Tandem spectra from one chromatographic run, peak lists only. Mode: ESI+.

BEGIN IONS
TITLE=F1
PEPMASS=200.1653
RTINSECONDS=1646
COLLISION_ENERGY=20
137.0308 67
119.0191 100
101.0098 69
END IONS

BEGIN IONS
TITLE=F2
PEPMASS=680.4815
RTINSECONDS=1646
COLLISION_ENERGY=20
664.4562 67
663.4556 100
END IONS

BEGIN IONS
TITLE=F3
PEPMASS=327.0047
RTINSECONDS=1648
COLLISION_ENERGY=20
98.9846 100
91.0543 57
END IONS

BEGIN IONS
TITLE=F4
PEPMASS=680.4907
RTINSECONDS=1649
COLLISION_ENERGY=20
665.4685 17
664.4578 42
663.4554 100
607.3979 16
END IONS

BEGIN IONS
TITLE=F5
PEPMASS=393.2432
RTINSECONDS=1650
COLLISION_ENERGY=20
149.0242 100
END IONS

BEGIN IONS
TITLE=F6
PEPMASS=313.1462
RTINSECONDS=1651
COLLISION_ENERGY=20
91.0543 100
END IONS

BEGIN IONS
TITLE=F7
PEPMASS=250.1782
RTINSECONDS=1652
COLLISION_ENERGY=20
250.1760 100
END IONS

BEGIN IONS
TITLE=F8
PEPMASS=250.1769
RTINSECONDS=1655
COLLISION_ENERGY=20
250.1771 100
END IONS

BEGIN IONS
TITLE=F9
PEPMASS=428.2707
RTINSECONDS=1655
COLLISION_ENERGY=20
393.2401 97
313.2748 100
155.0101 34
END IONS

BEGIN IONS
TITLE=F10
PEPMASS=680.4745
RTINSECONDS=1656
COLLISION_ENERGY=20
664.4624 43
663.4557 100
607.3986 21
END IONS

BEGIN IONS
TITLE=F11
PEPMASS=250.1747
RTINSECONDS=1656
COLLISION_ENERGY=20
250.1785 100
END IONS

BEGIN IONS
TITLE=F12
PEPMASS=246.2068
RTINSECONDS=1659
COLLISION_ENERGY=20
246.2068 100
88.0763 35
END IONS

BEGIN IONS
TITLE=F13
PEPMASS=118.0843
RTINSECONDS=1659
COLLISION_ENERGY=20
118.0870 100
END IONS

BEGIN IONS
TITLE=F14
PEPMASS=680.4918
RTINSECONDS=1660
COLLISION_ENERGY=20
664.4635 52
663.4603 100
END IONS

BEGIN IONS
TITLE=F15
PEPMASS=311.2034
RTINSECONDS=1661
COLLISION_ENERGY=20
311.1997 74
91.0545 100
END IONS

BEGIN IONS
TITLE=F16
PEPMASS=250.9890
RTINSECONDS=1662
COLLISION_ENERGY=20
250.1784 100
END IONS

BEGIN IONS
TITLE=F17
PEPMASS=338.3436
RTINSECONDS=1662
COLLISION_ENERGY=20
338.3424 100
END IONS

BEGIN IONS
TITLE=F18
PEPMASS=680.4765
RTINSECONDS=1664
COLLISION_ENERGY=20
664.4573 56
663.4535 100
607.3961 23
END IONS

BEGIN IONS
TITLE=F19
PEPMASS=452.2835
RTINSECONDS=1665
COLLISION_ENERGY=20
419.2597 58
417.2410 69
339.2903 74
338.2807 33
337.2734 100
263.2354 47
173.0215 34
155.0109 83
END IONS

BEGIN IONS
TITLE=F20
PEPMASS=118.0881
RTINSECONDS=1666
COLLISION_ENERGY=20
118.0877 100
END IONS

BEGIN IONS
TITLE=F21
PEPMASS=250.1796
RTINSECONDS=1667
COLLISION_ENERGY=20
250.1780 100
END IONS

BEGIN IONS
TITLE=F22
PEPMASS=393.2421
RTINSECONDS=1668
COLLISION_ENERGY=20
149.0235 100
END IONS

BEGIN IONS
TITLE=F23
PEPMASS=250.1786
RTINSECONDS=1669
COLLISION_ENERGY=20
250.1774 100
END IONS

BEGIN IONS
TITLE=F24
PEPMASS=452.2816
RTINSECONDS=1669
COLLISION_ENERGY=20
419.2561 63
417.2423 53
339.2884 62
337.2749 100
263.2384 37
155.0103 89
END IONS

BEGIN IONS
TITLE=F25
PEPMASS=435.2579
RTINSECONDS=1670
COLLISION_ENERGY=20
433.2318 100
END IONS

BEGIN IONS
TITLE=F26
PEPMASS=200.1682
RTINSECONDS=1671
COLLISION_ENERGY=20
95.0850 100
81.0709 83
END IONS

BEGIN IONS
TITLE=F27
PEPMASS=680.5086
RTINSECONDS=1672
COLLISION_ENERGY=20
664.4572 41
663.4595 100
607.3960 19
END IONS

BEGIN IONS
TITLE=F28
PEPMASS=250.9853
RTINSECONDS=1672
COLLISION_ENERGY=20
250.1772 100
END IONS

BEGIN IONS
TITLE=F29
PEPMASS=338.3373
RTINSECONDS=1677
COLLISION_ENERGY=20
338.3422 100
END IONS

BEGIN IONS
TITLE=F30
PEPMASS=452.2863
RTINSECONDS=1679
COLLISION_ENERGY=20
419.2579 60
417.2390 61
339.2887 73
338.2786 42
337.2739 82
263.2367 54
155.0106 100
END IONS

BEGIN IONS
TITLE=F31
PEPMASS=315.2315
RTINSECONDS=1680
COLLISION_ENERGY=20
91.0543 100
END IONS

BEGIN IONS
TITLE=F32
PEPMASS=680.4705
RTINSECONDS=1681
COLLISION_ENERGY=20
664.4622 50
663.4523 100
END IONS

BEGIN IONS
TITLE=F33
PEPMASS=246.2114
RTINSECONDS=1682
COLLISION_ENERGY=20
88.0760 100
END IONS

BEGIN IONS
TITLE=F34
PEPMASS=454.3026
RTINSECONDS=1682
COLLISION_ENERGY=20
419.2561 78
417.2372 56
339.2885 72
337.2747 98
263.2365 50
155.0096 100
END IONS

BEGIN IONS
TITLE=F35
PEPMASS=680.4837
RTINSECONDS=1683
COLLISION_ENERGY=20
664.4614 44
663.4547 100
END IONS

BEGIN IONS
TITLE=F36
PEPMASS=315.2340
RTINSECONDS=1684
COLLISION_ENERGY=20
315.2328 87
91.0542 100
END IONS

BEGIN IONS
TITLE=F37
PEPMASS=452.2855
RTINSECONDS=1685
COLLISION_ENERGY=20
419.2551 55
417.2425 54
339.2888 68
338.2769 27
337.2751 100
263.2364 43
155.0109 65
98.9853 33
END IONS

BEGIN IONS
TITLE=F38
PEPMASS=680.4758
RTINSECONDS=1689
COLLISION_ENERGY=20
664.4614 44
663.4529 100
END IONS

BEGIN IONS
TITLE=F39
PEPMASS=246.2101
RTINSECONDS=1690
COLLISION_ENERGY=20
246.2059 100
END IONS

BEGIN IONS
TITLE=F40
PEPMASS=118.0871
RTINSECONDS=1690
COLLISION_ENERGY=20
118.0871 100
END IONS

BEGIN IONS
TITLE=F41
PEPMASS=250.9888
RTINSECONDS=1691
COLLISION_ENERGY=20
250.1778 100
END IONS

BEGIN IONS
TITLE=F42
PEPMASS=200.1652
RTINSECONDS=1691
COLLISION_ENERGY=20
95.0861 100
81.0694 92
END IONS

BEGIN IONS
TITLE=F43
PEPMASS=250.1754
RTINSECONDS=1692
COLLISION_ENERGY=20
250.1789 100
END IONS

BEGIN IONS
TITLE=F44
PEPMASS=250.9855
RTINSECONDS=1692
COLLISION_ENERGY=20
250.1777 100
END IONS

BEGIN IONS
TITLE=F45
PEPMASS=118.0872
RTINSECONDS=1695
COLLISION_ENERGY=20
118.0865 100
END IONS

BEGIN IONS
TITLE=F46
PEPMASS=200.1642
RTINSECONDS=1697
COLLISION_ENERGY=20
95.0858 100
81.0708 64
END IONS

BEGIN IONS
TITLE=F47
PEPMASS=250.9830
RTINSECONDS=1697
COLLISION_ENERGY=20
250.1772 100
END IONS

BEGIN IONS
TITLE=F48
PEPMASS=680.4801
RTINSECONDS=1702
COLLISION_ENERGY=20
664.4622 47
663.4554 100
END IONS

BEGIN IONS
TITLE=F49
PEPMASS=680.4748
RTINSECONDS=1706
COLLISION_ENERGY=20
664.4612 53
663.4581 100
END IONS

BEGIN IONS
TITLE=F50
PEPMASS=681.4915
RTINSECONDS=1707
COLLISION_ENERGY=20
664.4576 60
663.4557 100
607.3947 30
END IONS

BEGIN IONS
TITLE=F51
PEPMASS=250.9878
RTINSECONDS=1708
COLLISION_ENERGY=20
223.9765 100
END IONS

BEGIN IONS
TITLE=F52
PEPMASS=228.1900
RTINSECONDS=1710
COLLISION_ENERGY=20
109.1020 45
95.0860 100
83.0863 29
81.0704 39
67.0544 34
END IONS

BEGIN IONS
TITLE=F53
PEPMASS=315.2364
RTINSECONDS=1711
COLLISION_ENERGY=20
193.1231 55
91.0547 100
END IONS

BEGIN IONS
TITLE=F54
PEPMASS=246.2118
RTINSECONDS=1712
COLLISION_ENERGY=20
246.2056 100
END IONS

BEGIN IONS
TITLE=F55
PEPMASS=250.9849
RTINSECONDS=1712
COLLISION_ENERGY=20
241.9856 89
223.9761 100
END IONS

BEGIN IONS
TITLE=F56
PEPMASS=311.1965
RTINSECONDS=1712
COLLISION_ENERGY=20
311.1998 100
END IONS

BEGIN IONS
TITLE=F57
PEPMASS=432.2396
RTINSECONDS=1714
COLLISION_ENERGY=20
415.2136 51
119.0865 100
END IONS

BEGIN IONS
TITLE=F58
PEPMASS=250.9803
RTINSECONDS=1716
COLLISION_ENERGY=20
241.9874 100
223.9761 89
196.9661 82
END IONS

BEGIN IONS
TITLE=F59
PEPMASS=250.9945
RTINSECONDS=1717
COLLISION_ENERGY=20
241.9872 100
223.9750 71
196.9659 42
END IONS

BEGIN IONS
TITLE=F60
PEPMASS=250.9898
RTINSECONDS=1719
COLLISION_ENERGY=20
250.9878 76
223.9754 100
END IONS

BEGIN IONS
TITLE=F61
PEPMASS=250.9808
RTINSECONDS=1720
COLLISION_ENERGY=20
241.9874 68
223.9768 100
196.9660 88
END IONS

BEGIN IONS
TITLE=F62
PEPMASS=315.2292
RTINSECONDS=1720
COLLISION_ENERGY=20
315.2328 100
END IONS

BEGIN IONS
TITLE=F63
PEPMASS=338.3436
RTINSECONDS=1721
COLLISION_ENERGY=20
338.3423 100
END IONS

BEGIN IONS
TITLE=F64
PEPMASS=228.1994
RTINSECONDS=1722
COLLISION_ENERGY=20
95.0862 100
83.0862 36
81.0706 41
END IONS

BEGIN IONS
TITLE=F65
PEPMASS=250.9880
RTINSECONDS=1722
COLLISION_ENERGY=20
241.9880 66
223.9771 100
196.9664 62
END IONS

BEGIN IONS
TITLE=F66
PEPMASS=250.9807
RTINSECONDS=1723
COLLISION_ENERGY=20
241.9865 100
223.9767 90
END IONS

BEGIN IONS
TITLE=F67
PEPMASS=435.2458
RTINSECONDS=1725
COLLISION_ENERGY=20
433.2326 100
END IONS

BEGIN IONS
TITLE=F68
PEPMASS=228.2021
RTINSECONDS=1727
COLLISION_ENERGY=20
109.1021 58
95.0859 100
81.0704 51
END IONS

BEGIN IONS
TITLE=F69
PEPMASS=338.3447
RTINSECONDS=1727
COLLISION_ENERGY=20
338.3415 100
END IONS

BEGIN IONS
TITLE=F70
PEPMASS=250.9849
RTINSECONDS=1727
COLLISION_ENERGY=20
241.9872 63
223.9758 100
END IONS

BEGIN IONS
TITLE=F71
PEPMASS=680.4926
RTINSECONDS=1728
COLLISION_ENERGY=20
664.4625 58
663.4566 100
END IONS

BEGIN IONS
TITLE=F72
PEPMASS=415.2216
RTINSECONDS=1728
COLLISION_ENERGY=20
119.0854 100
END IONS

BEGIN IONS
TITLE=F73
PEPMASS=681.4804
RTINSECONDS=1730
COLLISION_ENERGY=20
664.4575 44
663.4561 100
607.3958 23
END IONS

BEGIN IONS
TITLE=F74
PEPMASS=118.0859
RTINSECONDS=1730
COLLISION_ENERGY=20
72.0810 100
END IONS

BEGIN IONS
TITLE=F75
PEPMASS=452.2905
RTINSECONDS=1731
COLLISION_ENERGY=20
419.2547 74
417.2425 47
339.2889 63
337.2764 100
173.0198 37
155.0110 58
END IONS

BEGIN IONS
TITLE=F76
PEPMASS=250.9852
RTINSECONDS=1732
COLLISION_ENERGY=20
241.9876 90
223.9767 100
196.9658 64
END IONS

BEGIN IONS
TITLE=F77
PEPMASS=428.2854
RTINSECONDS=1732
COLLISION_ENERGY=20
393.2418 50
313.2729 100
155.0098 34
END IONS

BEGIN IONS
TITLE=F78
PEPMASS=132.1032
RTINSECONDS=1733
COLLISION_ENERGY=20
73.0646 100
END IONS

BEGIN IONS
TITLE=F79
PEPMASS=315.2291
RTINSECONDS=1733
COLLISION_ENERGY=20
315.2335 100
91.0554 56
END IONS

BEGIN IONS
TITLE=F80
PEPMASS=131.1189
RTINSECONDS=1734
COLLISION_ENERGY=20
86.0967 77
73.0645 100
END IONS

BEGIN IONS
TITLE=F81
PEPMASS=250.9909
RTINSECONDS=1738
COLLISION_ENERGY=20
250.9873 63
241.9879 100
223.9760 85
196.9661 55
END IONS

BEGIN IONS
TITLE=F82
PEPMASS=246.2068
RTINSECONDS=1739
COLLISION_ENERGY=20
246.2058 100
END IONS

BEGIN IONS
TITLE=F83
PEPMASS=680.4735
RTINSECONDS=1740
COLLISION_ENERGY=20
664.4592 63
663.4536 100
607.3951 23
END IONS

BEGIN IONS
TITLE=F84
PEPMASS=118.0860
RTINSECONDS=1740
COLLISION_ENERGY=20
72.0813 100
END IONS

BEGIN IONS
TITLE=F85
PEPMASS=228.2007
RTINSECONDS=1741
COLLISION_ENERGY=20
109.1026 51
95.0865 100
END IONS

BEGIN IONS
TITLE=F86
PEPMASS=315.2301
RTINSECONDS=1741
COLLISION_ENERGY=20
315.2311 100
91.0544 93
END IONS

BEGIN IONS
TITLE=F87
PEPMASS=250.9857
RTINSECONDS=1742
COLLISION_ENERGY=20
241.9869 55
223.9755 100
196.9657 57
END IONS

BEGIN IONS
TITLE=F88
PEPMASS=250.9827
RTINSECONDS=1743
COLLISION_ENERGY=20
250.9866 53
241.9885 94
223.9751 100
END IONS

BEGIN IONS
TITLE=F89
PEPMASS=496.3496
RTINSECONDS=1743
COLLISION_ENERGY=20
496.3432 100
184.0737 61
104.1073 56
END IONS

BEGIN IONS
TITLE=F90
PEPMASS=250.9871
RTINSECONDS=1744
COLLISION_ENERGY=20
250.9888 71
241.9884 87
223.9759 100
196.9664 64
END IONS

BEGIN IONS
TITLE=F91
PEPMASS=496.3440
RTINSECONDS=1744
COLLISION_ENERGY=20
496.3431 100
184.0732 92
END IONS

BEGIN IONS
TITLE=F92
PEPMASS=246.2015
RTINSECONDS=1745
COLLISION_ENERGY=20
246.2066 100
END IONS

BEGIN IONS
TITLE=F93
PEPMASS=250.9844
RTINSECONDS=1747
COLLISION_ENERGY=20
250.9879 71
241.9866 65
223.9768 100
196.9660 58
END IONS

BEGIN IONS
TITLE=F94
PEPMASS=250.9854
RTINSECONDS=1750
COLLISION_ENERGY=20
250.9894 50
241.9868 94
223.9767 100
196.9644 59
END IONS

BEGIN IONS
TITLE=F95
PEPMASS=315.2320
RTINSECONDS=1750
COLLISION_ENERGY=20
315.2336 100
91.0546 85
END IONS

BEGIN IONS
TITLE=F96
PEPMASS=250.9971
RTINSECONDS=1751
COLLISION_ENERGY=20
241.9902 45
223.9765 100
196.9656 45
END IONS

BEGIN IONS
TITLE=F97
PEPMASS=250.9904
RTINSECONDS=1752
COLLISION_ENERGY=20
241.9884 69
223.9778 100
196.9658 57
END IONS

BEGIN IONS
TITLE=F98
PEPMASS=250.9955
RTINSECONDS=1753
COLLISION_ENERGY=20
241.9867 71
223.9770 100
196.9666 54
END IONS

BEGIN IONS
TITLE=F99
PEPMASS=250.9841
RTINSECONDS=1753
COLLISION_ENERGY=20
250.9869 97
241.9881 96
223.9769 100
196.9653 88
END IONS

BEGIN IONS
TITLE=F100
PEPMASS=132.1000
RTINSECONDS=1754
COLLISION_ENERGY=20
73.0648 100
END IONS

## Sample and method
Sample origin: Homo sapiens
Instrument: Bruker Impact II QqTOF
Method: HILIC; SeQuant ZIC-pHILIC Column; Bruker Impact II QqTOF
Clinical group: compensated NAFLD-related cirrhosis
Material: serum
Sample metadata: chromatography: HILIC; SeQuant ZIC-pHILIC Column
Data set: Cirrhosis-related metabolomics study
